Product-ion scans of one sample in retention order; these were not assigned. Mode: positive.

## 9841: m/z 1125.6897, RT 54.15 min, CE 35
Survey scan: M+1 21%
* [995.701, 7%]
* [996.638, 4%]
* [1065.983, 12%]
* [1066.685, 100%]
* [1067.660, 48%]
* [1096.584, 4%]
* [1106.652, 26%]
* [1107.658, 13%]

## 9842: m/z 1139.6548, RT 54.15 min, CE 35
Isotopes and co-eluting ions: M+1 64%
* [1010.616, 4%]
* [1053.632, 3%]
* [1081.596, 100%]
* [1121.627, 40%]

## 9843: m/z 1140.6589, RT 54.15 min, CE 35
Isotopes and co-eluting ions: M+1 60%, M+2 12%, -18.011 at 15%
* [1010.497, 4%]
* [1081.672, 100%]
* [1082.628, 75%]
* [1121.661, 37%]
* [1122.655, 32%]

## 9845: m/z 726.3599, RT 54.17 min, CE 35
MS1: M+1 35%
* [372.203, 8%]
* [494.492, 10%]
* [495.658, 11%]
* [554.976, 7%]
* [562.510, 11%]
* [609.169, 100%]
* [614.135, 21%]
* [627.125, 9%]
* [667.387, 7%]
* [707.344, 33%]

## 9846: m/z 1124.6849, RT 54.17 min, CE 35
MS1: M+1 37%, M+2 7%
* [994.597, 6%]
* [995.716, 7%]
* [1037.642, 3%]
* [1038.630, 3%]
* [1065.621, 90%]
* [1066.622, 100%]
* [1096.655, 4%]
* [1105.673, 21%]
* [1106.673, 23%]

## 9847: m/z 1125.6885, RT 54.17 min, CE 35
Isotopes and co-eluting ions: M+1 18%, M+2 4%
* [995.685, 7%]
* [996.725, 6%]
* [1038.613, 4%]
* [1066.084, 20%]
* [1066.706, 100%]
* [1067.648, 90%]
* [1096.643, 4%]
* [1097.662, 3%]
* [1106.626, 27%]
* [1107.686, 26%]

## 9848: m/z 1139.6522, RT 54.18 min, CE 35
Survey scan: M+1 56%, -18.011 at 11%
* [1010.662, 4%]
* [1053.576, 3%]
* [1081.577, 100%]
* [1111.562, 3%]
* [1121.607, 40%]

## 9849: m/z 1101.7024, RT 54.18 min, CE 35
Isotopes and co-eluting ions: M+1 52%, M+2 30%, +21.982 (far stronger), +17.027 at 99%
* [339.291, 6%]
* [485.362, 33%]
* [504.357, 6%]
* [607.338, 10%]
* [647.334, 35%]
* [665.299, 100%]
* [891.457, 18%]
* [970.486, 9%]
* [1043.526, 16%]
* [1083.724, 46%]

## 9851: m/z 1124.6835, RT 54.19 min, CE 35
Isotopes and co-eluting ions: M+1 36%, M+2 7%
* [994.602, 7%]
* [995.700, 7%]
* [1037.728, 4%]
* [1038.663, 5%]
* [1065.658, 100%]
* [1066.640, 100%]
* [1095.634, 4%]
* [1096.728, 3%]
* [1105.687, 22%]
* [1106.673, 28%]

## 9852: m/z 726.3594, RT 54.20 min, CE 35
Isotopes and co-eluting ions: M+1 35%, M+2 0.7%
* [485.540, 5%]
* [559.848, 5%]
* [608.614, 31%]
* [609.344, 100%]
* [613.511, 10%]
* [614.602, 4%]
* [627.614, 6%]
* [639.518, 8%]
* [708.071, 14%]

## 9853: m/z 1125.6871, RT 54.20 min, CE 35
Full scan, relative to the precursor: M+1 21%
* [995.669, 5%]
* [996.736, 9%]
* [1039.620, 5%]
* [1066.059, 11%]
* [1066.814, 78%]
* [1067.685, 100%]
* [1097.620, 6%]
* [1106.771, 17%]
* [1107.737, 31%]

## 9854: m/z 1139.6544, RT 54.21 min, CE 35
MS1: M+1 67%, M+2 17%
* [1010.629, 4%]
* [1053.555, 3%]
* [1081.605, 100%]
* [1121.625, 37%]

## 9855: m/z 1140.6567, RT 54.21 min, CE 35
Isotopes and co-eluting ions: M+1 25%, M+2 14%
* [1010.561, 5%]
* [1054.723, 3%]
* [1081.655, 100%]
* [1082.655, 86%]
* [1121.678, 36%]
* [1122.655, 33%]

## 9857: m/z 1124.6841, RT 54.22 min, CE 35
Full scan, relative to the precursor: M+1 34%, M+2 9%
* [994.587, 6%]
* [995.723, 7%]
* [1038.752, 3%]
* [1065.633, 78%]
* [1066.625, 100%]
* [1095.613, 3%]
* [1096.742, 4%]
* [1105.646, 17%]
* [1106.650, 26%]

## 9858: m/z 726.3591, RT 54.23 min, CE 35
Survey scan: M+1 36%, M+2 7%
* [607.228, 11%]
* [608.436, 24%]
* [609.220, 100%]
* [612.888, 22%]
* [613.701, 20%]
* [614.687, 12%]
* [627.525, 12%]
* [656.382, 8%]
* [693.403, 9%]
* [707.538, 15%]

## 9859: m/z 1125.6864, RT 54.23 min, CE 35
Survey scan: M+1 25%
* [995.674, 3%]
* [996.693, 5%]
* [1066.596, 69%]
* [1067.638, 100%]
* [1097.607, 4%]
* [1106.586, 14%]
* [1107.687, 26%]

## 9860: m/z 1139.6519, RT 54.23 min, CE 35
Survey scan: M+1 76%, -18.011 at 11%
* [1010.704, 3%]
* [1081.591, 100%]
* [1121.633, 40%]

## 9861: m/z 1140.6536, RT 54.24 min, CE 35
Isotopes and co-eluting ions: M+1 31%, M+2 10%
* [1010.569, 4%]
* [1011.596, 4%]
* [1081.655, 92%]
* [1082.687, 100%]
* [1112.799, 3%]
* [1121.673, 37%]
* [1122.647, 41%]

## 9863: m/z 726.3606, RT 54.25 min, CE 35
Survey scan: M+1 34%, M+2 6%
* [470.283, 3%]
* [595.391, 3%]
* [597.131, 3%]
* [609.349, 100%]
* [613.512, 7%]
* [614.150, 5%]
* [627.544, 4%]
* [708.035, 11%]

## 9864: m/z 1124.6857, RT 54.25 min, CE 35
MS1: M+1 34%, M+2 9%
* [994.574, 7%]
* [995.550, 7%]
* [1038.696, 4%]
* [1065.677, 77%]
* [1066.656, 100%]
* [1095.628, 3%]
* [1105.714, 17%]
* [1106.676, 26%]

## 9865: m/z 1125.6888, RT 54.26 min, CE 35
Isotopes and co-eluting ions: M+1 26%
* [995.703, 8%]
* [996.702, 7%]
* [1038.708, 3%]
* [1039.667, 4%]
* [1065.919, 11%]
* [1066.704, 100%]
* [1067.669, 98%]
* [1096.830, 4%]
* [1106.672, 24%]
* [1107.746, 26%]

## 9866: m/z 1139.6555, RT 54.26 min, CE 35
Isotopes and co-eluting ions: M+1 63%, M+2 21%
* [1010.695, 4%]
* [1081.600, 100%]
* [1121.611, 41%]

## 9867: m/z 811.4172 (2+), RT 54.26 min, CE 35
* [666.115, 10%]
* [680.232, 57%]
* [722.643, 13%]
* [736.652, 100%]
* [737.381, 19%]
* [788.156, 17%]
* [793.192, 7%]
* [1065.462, 6%]
* [1164.585, 14%]
* [1165.569, 15%]

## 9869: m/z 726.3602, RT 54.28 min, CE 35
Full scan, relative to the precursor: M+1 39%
* [419.329, 8%]
* [430.099, 10%]
* [597.469, 8%]
* [608.810, 38%]
* [609.464, 100%]
* [612.985, 27%]
* [626.554, 7%]
* [655.063, 8%]
* [707.592, 8%]
* [708.481, 16%]

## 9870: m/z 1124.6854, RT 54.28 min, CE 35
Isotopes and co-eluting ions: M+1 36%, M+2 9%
* [994.675, 7%]
* [995.582, 6%]
* [1037.698, 3%]
* [1038.665, 4%]
* [1065.710, 100%]
* [1066.665, 97%]
* [1095.620, 4%]
* [1096.668, 3%]
* [1105.669, 24%]
* [1106.667, 25%]

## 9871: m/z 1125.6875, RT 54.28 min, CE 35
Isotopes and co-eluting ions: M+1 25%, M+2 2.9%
* [995.587, 9%]
* [996.754, 7%]
* [1038.645, 5%]
* [1065.947, 16%]
* [1066.682, 100%]
* [1067.671, 96%]
* [1096.562, 4%]
* [1097.680, 4%]
* [1106.660, 26%]
* [1107.717, 25%]

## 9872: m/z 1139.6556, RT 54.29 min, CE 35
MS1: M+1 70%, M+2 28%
* [1010.522, 4%]
* [1081.599, 100%]
* [1121.618, 37%]

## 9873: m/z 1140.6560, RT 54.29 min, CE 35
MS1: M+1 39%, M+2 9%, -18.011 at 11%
* [1010.469, 3%]
* [1011.487, 4%]
* [1054.604, 3%]
* [1081.612, 78%]
* [1082.629, 100%]
* [1121.657, 28%]
* [1122.625, 43%]

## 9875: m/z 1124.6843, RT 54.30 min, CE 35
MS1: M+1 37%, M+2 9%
* [994.578, 7%]
* [995.600, 7%]
* [1037.654, 3%]
* [1038.644, 4%]
* [1065.684, 86%]
* [1066.640, 100%]
* [1096.781, 3%]
* [1105.703, 21%]
* [1106.666, 26%]

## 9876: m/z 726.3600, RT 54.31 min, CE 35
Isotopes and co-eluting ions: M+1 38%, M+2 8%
* [526.555, 17%]
* [597.490, 13%]
* [609.193, 100%]
* [627.732, 13%]
* [628.395, 11%]
* [679.624, 12%]
* [695.248, 13%]
* [698.124, 15%]
* [707.510, 19%]
* [708.708, 15%]

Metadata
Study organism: Brassica oleracea var. capitata
Mass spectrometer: LTQ-FT (Thermo Fisher Scientific)
This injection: tissue: leaf; organism: Brassica oleracea var. capitata; cultivar: YR Tenkuu
Study: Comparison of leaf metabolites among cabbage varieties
